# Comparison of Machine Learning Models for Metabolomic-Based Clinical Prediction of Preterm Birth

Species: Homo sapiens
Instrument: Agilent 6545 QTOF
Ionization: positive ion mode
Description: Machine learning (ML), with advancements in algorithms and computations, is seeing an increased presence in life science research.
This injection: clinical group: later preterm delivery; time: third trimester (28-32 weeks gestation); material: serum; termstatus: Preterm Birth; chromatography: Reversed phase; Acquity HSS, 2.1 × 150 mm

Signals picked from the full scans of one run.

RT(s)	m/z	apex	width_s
50	378.898	1.5e3	3
50	668.866	1.3e3	2
50	446.886	1.3e3	3
50	310.911	1.2e3	3
50	736.854	1.2e3	2
50	804.842	9.8e2	2
50	600.879	8.1e2	2
50	872.828	8.0e2	2
50	650.847	7.0e2	2
50	940.815	6.4e2	2
50	676.858	6.3e2	3
50	710.847	4.9e2	2
50	582.860	7.8e2	2
50	514.873	7.3e2	3
50	718.834	4.9e2	2
50	364.052	1.3e3	2
50	553.167	1.3e3	1
50	673.167	9.5e2	1
50	620.027	8.0e2	2
50	198.974	6.5e2	3
50	174.937	5.7e2	3
50	302.073	5.2e2	3
50	106.950	5.2e2	3
51	692.832	2.0e3	1
51	760.819	1.7e3	1
51	552.039	1.5e3	2
51	488.870	2.5e3	2
51	556.857	2.4e3	1
51	624.845	2.0e3	2
51	422.880	9.8e2	2
51	490.868	7.2e2	2
51	260.026	5.0e2	1
51	284.909	1.5e3	2
51	232.896	1.5e3	2
51	354.893	1.1e3	2
51	614.816	9.1e2	1
51	546.829	8.3e2	2
51	480.838	7.6e2	1
51	548.826	6.3e2	1
51	344.864	6.0e2	2
51	542.010	5.4e2	2
51	286.906	5.2e2	1
52	410.855	1.9e3	2
52	342.867	1.0e3	2
52	412.852	1.0e3	2
52	478.842	9.6e2	2
52	538.797	4.9e2	1
52	274.880	7.6e2	2
52	276.877	5.8e2	2
52	470.810	5.6e2	1
52	234.893	4.9e2	2
52	402.823	8.6e2	2
52	400.826	6.7e2	2
52	474.023	6.5e2	3
52	468.813	5.6e2	2
53	206.894	2.3e3	2
53	406.036	1.2e3	3
53	332.839	5.1e2	1
53	208.890	1.1e3	2
53	266.849	7.6e2	2
53	264.852	6.5e2	2
53	164.029	5.6e2	8
53	225.034	5.4e2	2
53	392.794	5.0e2	1
53	408.033	4.7e2	2
53	463.994	4.7e2	1
53	184.094	2.9e3	2
54	571.880	4.9e2	5
54	383.114	2.3e3	4
54	219.026	1.1e3	5
54	333.177	1.1e3	2
55	193.154	2.7e3	2
55	90.091	1.7e3	19
55	372.736	1.1e3	4
55	374.733	9.7e2	3
55	432.692	7.9e2	3
55	151.144	7.3e2	3
55	494.841	6.2e2	4
55	492.843	4.3e2	4
55	196.864	1.5e3	4
55	314.778	1.2e3	4
55	430.695	8.9e2	3
55	316.775	8.5e2	4
55	173.114	8.4e2	7
55	156.042	8.3e2	5
55	189.134	6.4e2	3
55	312.781	6.4e2	4
55	152.022	6.4e2	4
55	370.739	6.1e2	3
55	76.076	5.3e2	4
55	490.650	5.1e2	3
55	106.086	4.7e2	11
55	140.903	4.7e2	4
55	428.698	4.6e2	2
55	60.080	4.4e2	6
55	488.653	4.3e2	3
55	434.689	4.3e2	2
55	254.823	2.1e3	4
55	82.944	9.2e2	6
55	137.048	8.5e2	13
55	376.927	7.8e2	5
55	249.105	4.6e2	5
56	198.862	1.6e3	4
56	258.817	1.3e3	4
56	398.004	1.3e3	6
56	318.968	1.2e3	6
56	455.963	1.0e3	6
56	96.922	8.4e2	7
56	154.058	8.1e2	3
56	513.921	6.5e2	6
56	200.859	5.7e2	4
56	98.058	4.7e2	4
56	316.109	4.5e2	9
56	453.966	9.9e2	7
56	138.906	6.2e2	4
56	230.953	4.4e2	2
56	396.007	1.9e3	6
56	177.134	1.6e3	5
56	60.055	1.3e3	9
56	378.924	8.2e2	5
56	160.036	6.0e2	7
57	138.053	2.1e3	9
57	74.096	5.0e2	4
57	261.011	1.3e3	7
57	169.058	1.1e3	10
57	320.965	7.7e2	6
57	537.193	3.0e3	6
57	204.055	1.7e3	10
57	149.100	6.9e2	9
57	263.007	5.7e2	7
58	237.051	7.9e2	5
58	143.118	1.5e3	3
58	145.105	6.5e2	9
58	153.102	5.3e2	4
58	132.053	4.3e2	5
58	154.084	2.1e3	7
58	176.127	1.3e3	6
58	203.141	1.2e3	5
58	302.128	1.0e3	6
58	365.300	9.6e2	4
58	156.138	7.4e2	5
58	99.092	5.8e2	3
58	86.096	4.8e2	4
58	231.169	4.6e2	5
59	158.153	2.3e3	5
59	276.216	1.5e3	4
59	208.069	1.4e3	7
59	188.128	1.2e3	13
59	116.106	1.2e3	6
59	230.063	9.9e2	8
59	270.957	9.3e2	4
59	215.140	9.2e2	5
59	251.195	8.7e2	3
59	172.133	8.1e2	3
59	231.144	6.9e2	5
59	156.100	6.0e2	4
59	346.120	5.4e2	6
59	208.154	1.0e3	5
59	146.092	9.6e2	7
59	291.067	8.8e2	7
59	178.086	7.7e2	6
59	102.091	7.1e2	9
59	152.069	6.3e2	8
59	170.092	5.9e2	11
59	217.154	5.6e2	7
59	176.102	5.5e2	8
59	248.975	4.6e2	3
59	249.155	4.6e2	4
59	158.118	2.5e3	6
59	115.069	2.4e3	9
59	178.107	2.3e3	9
59	186.112	2.1e3	8
59	141.069	1.4e3	10
59	180.101	1.2e3	6
59	204.123	6.2e2	8
59	147.120	4.8e2	9
59	263.109	4.4e2	7
60	123.091	9.5e2	7
60	133.079	8.2e2	8
60	102.127	5.7e2	5
60	282.118	5.6e2	7
60	208.094	5.5e2	5
60	129.102	5.2e2	7
60	164.091	4.8e2	5
60	168.076	4.6e2	7
60	120.065	1.4e3	9
60	167.090	5.6e2	10
60	371.167	5.3e2	5
60	192.123	5.3e2	8
60	446.174	6.6e2	5
60	515.211	6.2e2	5
61	213.122	8.9e2	8
61	172.040	5.8e2	7
61	129.065	5.7e2	8
61	389.178	4.6e2	4
61	147.076	2.1e3	9
61	241.154	1.3e3	7
61	170.079	1.1e3	9
61	231.045	4.7e2	9
61	90.054	7.2e2	8
